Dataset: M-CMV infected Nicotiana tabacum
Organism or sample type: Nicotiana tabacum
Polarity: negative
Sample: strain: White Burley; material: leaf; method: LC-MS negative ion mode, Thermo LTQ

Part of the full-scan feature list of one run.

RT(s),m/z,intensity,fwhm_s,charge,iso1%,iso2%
345,815.1,7.6e2,3,-,-,-
345,233.3,3.9e3,2,-,-,-
345,477.5,3.2e3,15,-,-,-
345,810.8,2.7e3,6,-,-,-
345,882.3,2.5e3,5,-,-,-
345,787.7,1.6e3,10,-,-,-
345,952.4,1.6e3,5,-,-,-
345,207.1,1.2e3,7,-,-,-
345,453.7,1.0e3,4,-,-,-
345,613.2,9.9e2,3,-,-,-
346,622.8,4.5e3,18,-,-,-
346,415.4,4.1e3,3,-,-,-
346,856.3,3.7e3,9,-,-,-
346,792.7,3.3e3,5,-,-,-
346,690.9,2.2e3,4,-,-,-
346,308.5,2.1e3,2,-,-,-
346,188.2,2.0e3,13,-,-,-
346,381.5,1.9e3,5,-,-,-
346,535.2,1.8e3,3,-,-,-
346,491.5,1.2e3,3,-,-,-
346,295.5,5.8e3,2,-,-,-
346,678.2,4.6e3,3,-,-,-
346,392.4,3.4e3,3,-,-,-
346,411.6,3.0e3,3,-,-,-
346,371.2,2.5e3,3,-,-,-
346,942.8,2.4e3,6,-,-,-
346,508.5,2.1e3,5,-,-,-
346,547.7,2.1e3,7,-,-,-
346,850.4,1.9e3,5,-,-,-
346,925.0,1.8e3,3,-,-,-
347,835.7,5.0e3,10,-,-,-
347,695.7,3.8e3,8,-,-,-
347,683.0,3.8e3,4,-,-,-
347,721.6,3.8e3,4,-,-,-
347,747.7,2.1e3,8,-,-,-
347,626.6,2.0e3,3,-,-,-
347,296.9,1.5e3,3,-,-,-
347,482.5,1.4e3,3,-,-,-
347,722.6,6.0e3,2,1,59,-
347,677.4,5.3e3,2,-,-,-
347,416.4,4.9e3,2,-,-,-
347,911.1,4.3e3,2,-,-,-
347,243.1,3.9e3,16,-,-,-
347,766.6,3.9e3,2,1,31,-
347,452.6,3.6e3,2,-,-,-
347,913.5,3.0e3,2,-,-,-
347,868.2,2.7e3,5,-,-,-
347,972.9,2.6e3,2,-,-,-
347,821.5,2.4e3,3,-,-,-
347,955.3,2.1e3,6,-,-,-
347,933.0,2.0e3,6,-,-,-
347,959.6,1.9e3,3,-,-,-
347,704.4,1.9e3,3,-,-,-
347,778.3,1.7e3,3,-,-,-
347,535.6,1.7e3,4,-,-,-
347,749.6,1.6e3,7,-,-,-
347,777.4,1.5e3,5,-,-,-
347,479.4,1.1e3,7,-,-,-
348,328.6,3.2e3,2,-,-,-
348,891.2,2.0e3,6,-,-,-
348,897.5,2.0e3,4,1,78,-
348,735.8,1.2e3,4,-,-,-
348,544.4,3.7e3,2,-,-,-
348,387.5,3.3e3,2,-,-,-
348,909.8,2.8e3,4,-,-,-
348,675.5,2.6e3,3,-,-,-
348,591.8,2.6e3,10,-,-,-
348,746.9,2.3e3,13,-,-,-
348,699.5,2.1e3,5,-,-,-
348,623.9,2.1e3,3,-,-,-
348,742.7,1.7e3,5,-,-,-
348,118.1,1.4e3,5,-,-,-
348,382.4,1.3e3,3,-,-,-
348,385.2,4.2e3,2,-,-,-
348,411.9,3.6e3,1,-,-,-
348,683.9,2.7e3,3,-,-,-
348,596.6,2.6e3,13,-,-,-
348,424.6,2.5e3,6,-,-,-
348,611.2,1.5e3,3,-,-,-
348,439.5,1.5e3,4,-,-,-
348,108.0,1.2e3,13,-,-,-
348,222.3,1.0e3,2,-,-,-
349,88.2,5.6e3,4,-,-,-
349,679.5,3.7e3,4,-,-,-
349,843.8,3.7e3,5,-,-,-
349,868.8,2.3e3,3,-,-,-
349,804.7,2.0e3,12,-,-,-
349,351.5,2.0e3,8,-,-,-
349,602.4,1.7e3,2,-,-,-
349,426.5,1.3e3,2,-,-,-
349,895.5,9.6e2,2,-,-,-
349,844.1,6.0e3,2,-,-,-
349,712.6,5.1e3,6,-,-,-
349,566.7,4.7e3,2,-,-,-
349,280.7,4.5e3,3,-,-,-
349,702.9,4.5e3,2,-,-,-
349,669.5,4.4e3,4,-,-,-
349,842.6,4.0e3,4,-,-,-
349,932.3,2.1e3,5,-,-,-
349,174.1,1.9e3,7,-,-,-
349,100.0,1.8e3,9,-,-,-
349,899.9,1.8e3,3,-,-,-
349,753.7,1.6e3,3,-,-,-
349,307.4,1.6e3,10,-,-,-
349,156.2,1.4e3,13,-,-,-
349,893.8,1.1e3,6,-,-,-
349,954.3,9.5e2,4,-,-,-
350,729.0,5.1e3,3,1,59,-
350,801.3,5.0e3,3,-,-,-
350,687.2,4.7e3,3,1,50,-
350,568.1,4.6e3,3,-,-,-
350,615.4,4.2e3,4,-,-,-
350,904.0,3.7e3,3,1,43,-
350,640.0,3.6e3,6,-,-,-
350,301.3,3.4e3,3,-,-,-
350,343.5,3.1e3,3,-,-,-
350,857.3,2.9e3,12,-,-,-
350,818.6,2.7e3,6,-,-,-
350,830.5,2.4e3,6,-,-,-
350,805.6,2.1e3,9,-,-,-
350,930.1,2.0e3,4,-,-,-
350,971.6,1.8e3,5,-,-,-
350,590.9,1.6e3,7,-,-,-
350,142.2,1.4e3,2,-,-,-
350,666.8,5.0e3,7,-,-,-
350,801.8,4.7e3,4,-,-,-
350,856.2,2.6e3,5,-,-,-
350,329.9,2.1e3,3,-,-,-
350,768.9,2.0e3,3,-,-,-
350,608.8,1.9e3,6,-,-,-
350,945.7,1.9e3,5,-,-,-
350,628.1,1.6e3,3,-,-,-
350,522.6,1.2e3,3,-,-,-
350,978.0,1.2e3,6,-,-,-
350,727.7,1.1e3,6,-,-,-
351,680.5,5.3e3,15,-,-,-
351,754.6,2.5e3,3,-,-,-
351,628.7,2.0e3,9,-,-,-
351,599.5,1.9e3,5,-,-,-
351,731.7,5.9e3,8,-,-,-
351,877.2,5.0e3,3,-,-,-
351,671.4,4.7e3,3,1,60,-
351,180.1,4.3e3,96,-,-,-
351,745.6,3.7e3,9,-,-,-
351,690.4,2.8e3,3,-,-,-
351,160.2,2.1e3,5,-,-,-
351,391.7,2.0e3,5,-,-,-
351,497.3,1.3e3,6,-,-,-
351,466.6,1.3e3,7,-,-,-
351,865.3,9.0e2,4,-,-,-
351,743.2,4.9e3,2,-,-,-
351,167.1,4.8e3,67,-,-,-
351,896.3,4.7e3,2,-,-,-
351,688.8,4.6e3,5,-,-,-
351,820.8,4.4e3,3,-,-,-
351,803.8,3.8e3,5,-,-,-
351,692.6,3.2e3,7,-,-,-
351,738.7,3.2e3,3,1,42,-
351,371.6,3.0e3,4,-,-,-
351,952.3,2.6e3,6,-,-,-
351,421.6,2.2e3,4,-,-,-
351,388.6,2.1e3,5,-,-,-
351,778.0,1.8e3,3,-,-,-
351,480.8,1.6e3,6,-,-,-
351,611.9,1.4e3,2,-,-,-
351,217.1,1.0e3,6,-,-,-
352,398.1,5.4e3,5,-,-,-
352,392.6,5.0e3,7,-,-,-
352,670.7,5.0e3,4,-,-,-
352,309.5,4.4e3,5,-,-,-
352,595.2,4.4e3,8,-,-,-
352,393.7,3.7e3,2,-,-,-
352,676.1,2.6e3,5,1,69,-
352,411.5,2.5e3,5,-,-,-
352,182.2,2.1e3,12,-,-,-
352,394.4,2.1e3,5,-,-,-
352,776.7,2.1e3,14,-,-,-
352,892.1,1.6e3,3,-,-,-
352,767.8,1.6e3,4,-,-,-
352,795.7,1.4e3,3,-,-,-
352,501.1,1.1e3,5,-,-,-
352,858.7,4.6e3,4,-,-,-
352,374.4,4.6e3,24,-,-,-
352,641.8,3.2e3,2,-,-,-
352,523.4,2.4e3,8,-,-,-
352,310.7,2.2e3,5,-,-,-
352,956.5,2.0e3,3,-,-,-
352,451.5,1.8e3,5,-,-,-
352,706.8,1.8e3,4,-,-,-
352,221.1,1.7e3,4,-,-,-
352,578.3,1.4e3,4,-,-,-
352,624.1,1.3e3,4,-,-,-
352,196.2,9.6e2,3,-,-,-
353,395.4,3.6e3,6,-,-,-
353,979.7,1.6e3,6,-,-,-
353,426.4,1.6e3,7,-,-,-
353,876.7,5.0e3,23,-,-,-
353,679.5,4.9e3,2,-,-,-
353,407.3,4.7e3,3,-,-,-
353,836.3,4.1e3,7,-,-,-
